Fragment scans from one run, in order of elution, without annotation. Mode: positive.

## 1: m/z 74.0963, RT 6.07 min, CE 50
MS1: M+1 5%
strong (>30%): 56.0504

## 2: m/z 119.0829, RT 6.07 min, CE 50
strong (>30%): 58.0650 59.0685 59.0729 60.0762

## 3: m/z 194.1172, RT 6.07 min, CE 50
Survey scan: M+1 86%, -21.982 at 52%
strong (>30%): 135.0442 194.1174
medium (5-30%): 58.0651 79.8727 107.0493

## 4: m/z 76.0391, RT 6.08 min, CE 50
strong (>30%): 45.2547

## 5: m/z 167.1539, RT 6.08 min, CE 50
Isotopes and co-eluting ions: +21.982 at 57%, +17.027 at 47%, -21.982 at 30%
strong (>30%): 84.9597 167.1541
medium (5-30%): 69.1697 102.6683

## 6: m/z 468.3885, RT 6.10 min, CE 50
strong (>30%): 57.2005 66.6381 89.0598 115.7723 225.7955

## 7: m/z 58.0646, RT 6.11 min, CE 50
strong (>30%): 43.0178 43.0290
medium (5-30%): 42.0338

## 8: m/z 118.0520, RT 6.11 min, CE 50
strong (>30%): 58.0651 59.0729

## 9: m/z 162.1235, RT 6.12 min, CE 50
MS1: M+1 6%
strong (>30%): 118.0860

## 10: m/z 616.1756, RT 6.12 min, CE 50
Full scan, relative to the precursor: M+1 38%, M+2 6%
strong (>30%): 497.1413 498.1473 557.1627 616.1740
medium (5-30%): 261.1262 435.4037 482.1187 483.1289 507.1454

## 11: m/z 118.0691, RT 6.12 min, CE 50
strong (>30%): 58.0651 59.0729

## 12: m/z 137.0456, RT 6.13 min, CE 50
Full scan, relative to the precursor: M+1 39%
strong (>30%): 137.0457
medium (5-30%): 47.9427 80.5279 104.5377 110.0350

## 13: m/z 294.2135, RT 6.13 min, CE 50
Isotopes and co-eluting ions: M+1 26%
strong (>30%): 50.7561 51.5815 117.0126 122.4129 206.0514

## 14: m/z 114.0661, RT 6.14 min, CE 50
strong (>30%): 44.0494 114.0659

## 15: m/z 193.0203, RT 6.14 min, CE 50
strong (>30%): 119.9916 193.0200
medium (5-30%): 104.9679 120.9995

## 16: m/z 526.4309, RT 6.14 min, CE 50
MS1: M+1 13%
strong (>30%): 89.0597 117.9694 231.2317 441.9772

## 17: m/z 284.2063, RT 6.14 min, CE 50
strong (>30%): 56.7976 87.9892 94.9109

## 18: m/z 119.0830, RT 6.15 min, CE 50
strong (>30%): 58.0651 59.0685 59.0729 60.0762
medium (5-30%): 60.0705

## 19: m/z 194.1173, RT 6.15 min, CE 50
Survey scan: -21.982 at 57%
strong (>30%): 135.0440 194.1163
medium (5-30%): 58.0652 107.0493 174.2074

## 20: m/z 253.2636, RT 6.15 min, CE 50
strong (>30%): 253.2645
medium (5-30%): 53.0779 85.0758 104.0985

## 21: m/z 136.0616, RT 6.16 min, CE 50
strong (>30%): 136.0616
medium (5-30%): 119.0344

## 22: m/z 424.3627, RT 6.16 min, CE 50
strong (>30%): 62.1003 65.5597 95.0346 143.8727 150.6855 154.9156 227.5483

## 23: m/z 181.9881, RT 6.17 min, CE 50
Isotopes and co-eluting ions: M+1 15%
strong (>30%): 42.1174 42.5388 43.3826 46.1573 49.7544 58.6844 65.8852 102.8190

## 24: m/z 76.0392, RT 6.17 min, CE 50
strong (>30%): 58.0656

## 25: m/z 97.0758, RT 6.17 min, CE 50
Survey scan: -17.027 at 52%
strong (>30%): 97.0759
medium (5-30%): 40.1221

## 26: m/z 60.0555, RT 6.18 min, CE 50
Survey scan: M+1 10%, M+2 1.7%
strong (>30%): 60.0555
medium (5-30%): 43.0290
weak (<5%): 43.0178

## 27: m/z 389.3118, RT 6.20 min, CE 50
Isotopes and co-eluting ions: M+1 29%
strong (>30%): 60.0557
medium (5-30%): 53.6807 77.2961 91.9592 102.4023

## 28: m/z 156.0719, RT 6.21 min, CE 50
strong (>30%): 60.0565 63.0173 109.0632 138.0484
medium (5-30%): 77.0275 91.0397 107.0655 156.0721
weak (<5%): 78.0673

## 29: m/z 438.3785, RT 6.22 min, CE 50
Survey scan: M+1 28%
strong (>30%): 89.0599 91.0645 94.0316 133.0860 138.1487

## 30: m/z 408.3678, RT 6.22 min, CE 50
strong (>30%): 64.9009 71.7942 119.0781 138.7777 181.2774

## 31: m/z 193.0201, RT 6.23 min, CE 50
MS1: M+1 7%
strong (>30%): 119.9917 193.0196
medium (5-30%): 54.0551 73.0286 104.9686

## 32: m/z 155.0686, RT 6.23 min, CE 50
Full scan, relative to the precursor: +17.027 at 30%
strong (>30%): 59.0533 59.0596 62.0143 63.0175 66.9901

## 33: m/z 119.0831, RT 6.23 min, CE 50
strong (>30%): 58.0649 59.0685 59.0729 60.0762
medium (5-30%): 60.0703

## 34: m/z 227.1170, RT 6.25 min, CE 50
strong (>30%): 60.0554
medium (5-30%): 58.8096 80.2942 93.5760

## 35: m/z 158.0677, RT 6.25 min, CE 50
strong (>30%): 44.9304 60.0566 65.0132 111.0596

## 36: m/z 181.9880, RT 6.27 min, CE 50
strong (>30%): 55.9451 61.3854 61.3898 75.7387 93.5813 96.9718 106.5615 108.7289 135.7515 162.8182 172.4251

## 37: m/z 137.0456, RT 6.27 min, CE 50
strong (>30%): 137.0456
medium (5-30%): 51.1834 60.7257 95.4920 135.1187

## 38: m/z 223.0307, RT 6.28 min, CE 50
strong (>30%): 163.0097 223.0315
medium (5-30%): 119.9910 120.9987 213.2266

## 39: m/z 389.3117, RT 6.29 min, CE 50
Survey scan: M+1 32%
strong (>30%): 60.0556 74.6459 94.9813 113.3016 151.1001
medium (5-30%): 63.4712 72.1790 146.2506

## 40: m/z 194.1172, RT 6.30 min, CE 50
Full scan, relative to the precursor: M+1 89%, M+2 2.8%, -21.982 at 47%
strong (>30%): 45.0334 89.0599
medium (5-30%): 44.2563 62.4674 94.7560 97.3696 136.0474 165.5646

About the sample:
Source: Homo sapiens (uninfected)
Mass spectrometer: Thermo Orbitrap Exploris 240
Time: 12 h
Treatment: vehicle (DMSO)
Material: red blood cells
Health: uninfected
Run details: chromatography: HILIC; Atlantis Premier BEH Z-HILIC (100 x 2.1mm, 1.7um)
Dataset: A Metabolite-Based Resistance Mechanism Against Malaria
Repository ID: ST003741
